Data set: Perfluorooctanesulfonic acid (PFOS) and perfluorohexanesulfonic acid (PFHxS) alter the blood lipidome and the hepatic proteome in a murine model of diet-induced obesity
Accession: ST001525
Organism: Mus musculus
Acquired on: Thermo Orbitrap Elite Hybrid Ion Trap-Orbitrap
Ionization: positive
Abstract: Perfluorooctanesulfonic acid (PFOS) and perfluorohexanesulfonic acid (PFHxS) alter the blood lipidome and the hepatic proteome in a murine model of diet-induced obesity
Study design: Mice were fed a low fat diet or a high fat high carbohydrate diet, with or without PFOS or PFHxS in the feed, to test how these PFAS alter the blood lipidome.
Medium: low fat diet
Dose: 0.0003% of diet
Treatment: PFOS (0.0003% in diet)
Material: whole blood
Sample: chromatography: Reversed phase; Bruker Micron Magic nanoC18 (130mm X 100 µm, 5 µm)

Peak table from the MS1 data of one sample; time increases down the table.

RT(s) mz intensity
2888 358.048 7.8e3
2888 1230.417 7.6e3
2888 898.224 4.9e3
2892 626.195 1.4e4
2892 852.229 7.1e3
2892 893.273 6.0e3
2892 981.331 5.5e3
2896 462.948 4.2e3
2900 417.040 2.1e4
2904 355.334 7.5e3
2912 370.121 1.3e4
2912 443.141 6.2e3
2912 488.082 5.4e3
2916 354.346 7.0e3
2916 429.614 4.4e3
2920 360.062 1.5e4
2920 860.325 7.1e3
2920 768.134 6.5e3
2920 531.101 5.8e3
2924 509.099 1.1e4
2924 427.924 7.8e3
2929 414.063 8.7e3
2929 599.151 8.7e3
2932 797.160 1.4e4
2932 383.044 9.6e3
2932 461.951 9.3e3
2932 354.193 9.0e3
2932 504.594 7.5e3
2936 1333.343 4.6e4
2936 969.244 4.4e4
2936 815.535 3.8e4
2936 1022.237 3.7e4
2936 433.047 3.4e4
2936 523.133 3.2e4
2936 669.155 3.0e4
2936 802.161 2.5e4
2936 950.196 2.3e4
2936 534.969 2.2e4
2936 949.196 2.0e4
2936 565.054 1.8e4
2936 897.225 1.8e4
2936 490.092 1.8e4
2936 697.058 1.7e4
2936 636.162 1.7e4
2936 879.196 1.6e4
2936 524.115 1.6e4
2936 637.164 1.5e4
2936 713.090 1.5e4
2936 421.992 1.4e4
2936 730.159 1.3e4
2936 358.048 1.3e4
2936 1169.274 1.2e4
2936 608.989 1.2e4
2936 782.223 1.1e4
2936 952.195 9.2e3
2936 724.451 9.1e3
2936 990.190 8.6e3
2936 795.027 8.5e3
2936 493.014 8.5e3
2936 416.073 8.4e3
2936 699.057 8.3e3
2936 1025.235 8.1e3
2936 633.150 8.1e3
2936 805.015 8.1e3
2936 787.128 7.3e3
2936 404.944 7.2e3
2936 780.021 7.2e3
2940 711.110 4.2e4
2940 1096.256 3.7e4
2940 623.040 3.1e4
2940 1095.255 3.1e4
2940 838.049 2.3e4
2940 747.192 2.0e4
2940 551.018 2.0e4
2940 683.957 1.9e4
2940 649.667 1.6e4
2940 746.966 1.2e4
2940 802.034 1.1e4
2940 491.035 1.0e4
2940 567.069 9.8e3
2940 768.477 9.7e3
2940 563.165 9.2e3
2940 782.500 9.0e3
2940 640.071 8.3e3
2940 355.339 7.8e3
2940 684.459 7.7e3
2940 603.139 7.4e3
2940 821.208 7.4e3
2940 1171.274 7.1e3
2940 760.486 6.8e3
2940 491.089 6.2e3
2944 375.102 7.0e3
2952 621.112 1.6e4
2952 857.545 9.0e3
2952 476.174 6.5e3
2956 485.151 6.5e3
2961 813.519 1.1e4
2961 787.108 6.8e3
2961 570.388 6.8e3
2964 547.402 3.3e4
2964 359.070 3.2e4
2969 434.087 1.9e4
2977 569.384 1.8e4
2977 367.336 7.3e3
2977 573.711 6.5e3
2981 369.086 1.5e4
2981 1339.339 9.8e3
2981 1099.253 8.8e3
2985 369.989 2.9e4
2985 383.331 1.6e4
2985 363.022 1.5e4
2985 471.135 8.2e3
2985 397.117 8.2e3
2985 368.425 8.1e3
2985 641.633 7.9e3
2985 860.564 7.5e3
2985 457.084 6.9e3
2989 368.992 3.8e4
2989 493.049 2.9e4
2989 460.951 2.6e4
2989 579.534 1.9e4
2989 558.152 1.8e4
2989 433.065 1.6e4
2989 483.076 1.4e4
2989 375.102 9.7e3
2989 496.201 9.0e3
2989 384.041 7.3e3
2989 517.123 6.9e3
2993 471.095 3.8e4
2993 607.621 1.6e4
2993 452.076 1.6e4
2993 559.149 1.2e4
2993 368.389 1.2e4
2993 588.053 9.7e3
2997 443.105 1.5e4
3001 375.077 3.1e4
3001 442.011 2.3e4
3001 549.058 1.6e4
3001 537.227 1.3e4
3001 1373.334 1.3e4
3005 987.210 3.4e4
3005 593.598 2.7e4
3005 413.058 2.7e4
3005 582.103 1.3e4
3005 600.113 1.3e4
3009 1021.237 4.1e4
3009 362.024 3.7e4
3009 523.114 3.5e4
3009 1299.317 3.3e4
3009 841.153 3.0e4
3009 683.456 3.0e4
3009 550.022 2.9e4
3009 603.063 2.3e4
3009 738.474 2.2e4
3009 1062.228 2.1e4
3009 970.244 1.9e4
3009 656.121 1.8e4
3009 1024.237 1.8e4
3009 859.561 1.7e4
3009 550.628 1.7e4
3009 1375.336 1.7e4
3009 724.451 1.6e4
3009 563.110 1.5e4
3009 533.403 1.5e4
3009 507.066 1.5e4
3009 929.615 1.4e4
3009 671.152 1.4e4
3009 400.005 1.3e4
3009 907.633 1.3e4
3009 989.189 1.3e4
3009 716.963 1.3e4
3012 705.469 4.1e4
3012 389.112 4.0e4
3012 767.172 2.5e4
3012 839.173 1.5e4
3012 617.737 1.2e4
3016 623.614 3.7e4
3016 566.071 2.4e4
3016 403.981 2.1e4
3016 383.044 1.7e4
3016 539.243 1.6e4
3016 746.464 1.6e4
3016 573.378 1.3e4
3016 358.049 1.3e4
3016 786.129 1.2e4
3016 912.214 1.1e4
3020 750.499 2.8e4
3020 708.168 2.7e4
3020 788.178 2.3e4
3020 1098.256 2.0e4
3020 639.072 1.8e4
3020 487.076 1.7e4
3020 765.212 1.6e4
3020 670.154 1.5e4
3020 881.574 1.4e4
3020 813.525 1.4e4
3020 768.478 1.1e4
3024 885.590 1.8e4
3024 588.388 1.4e4
3024 764.178 1.0e4
3028 973.641 1.1e4
3032 837.194 4.3e4
3032 765.155 4.3e4
3032 691.137 4.2e4
3032 730.159 3.2e4
3032 1295.362 3.0e4
3032 358.071 2.5e4
3032 837.547 2.4e4
3032 802.035 2.4e4
3032 1294.362 2.2e4
3032 1059.249 2.1e4
3032 842.153 2.0e4
3032 675.105 1.9e4
3032 647.165 1.8e4
3032 563.165 1.7e4
3032 860.325 1.7e4
3032 826.526 1.7e4
3032 602.728 1.6e4
3032 751.194 1.6e4
3032 634.111 1.5e4
3032 791.012 1.5e4
3032 824.048 1.5e4
3032 559.131 1.4e4
3032 780.634 1.2e4
3032 846.061 1.1e4
3036 758.221 3.9e4
3036 801.160 3.7e4
3036 771.479 3.7e4
3036 982.255 3.6e4
3036 493.387 3.5e4
3036 645.203 3.2e4
3036 793.491 3.0e4
3036 907.258 3.0e4
3036 749.465 2.9e4
3036 815.504 2.7e4
3036 760.200 2.7e4
3036 769.001 2.6e4
3036 780.023 2.3e4
3036 633.150 2.2e4
3036 727.452 2.1e4
3036 603.140 2.1e4
3036 762.180 2.1e4
3036 686.181 2.1e4
3036 790.246 2.1e4
3036 758.009 2.0e4
3036 767.135 1.9e4
3036 760.487 1.9e4
3036 1061.227 1.8e4
3036 684.202 1.8e4
3036 837.517 1.8e4
3036 555.172 1.7e4
3036 763.179 1.7e4
3036 1082.259 1.6e4
3036 738.976 1.6e4
3036 804.512 1.5e4
3036 835.038 1.5e4
3036 736.498 1.4e4
3036 911.214 1.3e4
3036 597.412 1.3e4
3036 571.168 1.2e4
3036 1057.273 1.2e4
3036 733.556 1.1e4
3036 485.360 9.9e3
3040 841.562 1.4e4
3040 489.092 1.4e4
3040 623.076 1.3e4
3044 618.155 1.6e4
3049 395.367 2.4e4
3049 768.480 1.2e4
3049 455.350 9.1e3
3049 443.105 8.5e3
3049 441.298 8.4e3
3053 354.337 1.4e4
3053 354.347 8.0e3
3053 383.331 7.9e3
3057 619.151 1.1e4
3057 834.218 9.9e3
3057 805.013 7.6e3
3065 479.194 8.9e3
3069 768.135 4.7e3
3069 716.522 4.7e3
3069 368.425 4.2e3
3073 542.322 4.1e4
3073 617.154 3.4e4
3073 732.553 2.6e4
3073 814.630 2.4e4
3073 590.322 2.1e4
3073 813.025 1.6e4
3073 811.666 1.4e4
3073 813.683 1.4e4
3073 832.581 1.3e4
3073 496.340 1.0e4
3073 570.426 9.1e3
3073 804.550 8.6e3
3073 754.537 8.5e3
3073 774.637 7.9e3
3073 785.651 7.5e3
3073 790.557 7.3e3
3073 836.612 6.8e3
3073 828.549 5.5e3
3077 784.584 4.5e4
3077 566.322 3.7e4
3077 753.612 3.2e4
3077 780.551 2.7e4
3077 756.551 2.0e4
3077 622.406 1.8e4
3077 746.605 1.8e4
3077 675.542 1.0e4
3077 857.052 8.5e3
3077 804.262 8.3e3
3077 835.218 8.1e3
3077 787.666 8.0e3
3077 718.537 7.9e3
3077 772.621 7.5e3
3077 703.574 7.2e3
3077 859.560 7.0e3
3077 776.580 6.9e3
3077 738.646 6.9e3
3077 495.188 6.7e3
3077 838.553 5.4e3
3081 546.355 3.0e4
3081 524.371 1.1e4
3086 516.306 8.7e3
3086 468.308 5.9e3
3086 353.267 4.3e3
3086 738.585 3.5e3
3090 482.324 7.0e3
3094 366.373 3.9e3
3098 622.513 5.5e3
3098 373.104 2.6e3
3098 647.501 1.7e3
3107 364.261 2.4e3
3107 450.298 2.0e3
3116 430.913 3.8e3
3119 363.196 2.5e3
3123 550.328 9.7e3
3123 504.306 2.6e3
3123 377.399 2.2e3
3127 433.089 3.5e3
3127 625.518 1.5e3
3128 359.239 1.1e3
3131 503.332 7.5e3
3131 464.313 5.0e3
3131 357.146 4.3e3
3131 415.254 1.5e3
3133 370.355 2.7e4
3133 361.273 1.6e3
3133 599.253 1.6e3
3133 601.519 1.5e3
3135 605.551 5.7e3
3135 623.502 1.6e3
3135 816.573 1.3e3
3135 559.131 1.2e3
3135 631.565 1.1e3
3137 465.317 1.3e3
3137 625.038 1.1e3
3140 655.315 4.9e3
3140 813.544 1.2e3
3145 393.086 3.5e4
3145 502.330 3.3e4
3145 471.131 1.9e4
3145 478.329 1.8e4
3145 628.537 2.4e3
3145 599.504 2.1e3
3145 525.374 1.8e3
3145 427.390 1.7e3
3145 493.112 1.6e3
3145 788.542 1.4e3
3145 760.220 1.2e3
3149 577.519 1.6e4
3149 449.149 1.2e4
3149 506.360 5.4e3
3149 504.345 3.1e3
3149 601.089 2.7e3
3149 597.060 2.7e3
3149 465.250 2.4e3
3154 433.154 1.3e4
3154 495.129 1.1e4
3154 629.550 3.9e3
3154 387.193 3.8e3
3154 625.085 3.0e3
3154 830.552 1.3e3
3154 369.141 1.3e3
3158 489.112 1.7e4
3158 476.313 1.0e4
3158 507.122 5.7e3
3158 377.091 4.0e3
3158 399.080 4.0e3
3158 392.157 3.5e3
3158 436.890 2.8e3
3158 911.144 2.5e3
3158 410.167 1.8e3
3158 508.340 1.7e3
3158 406.172 1.7e3
3158 560.871 1.6e3
3158 677.296 1.5e3
3158 774.564 1.5e3
3158 481.263 1.4e3
3158 517.309 1.3e3
3158 637.426 1.1e3
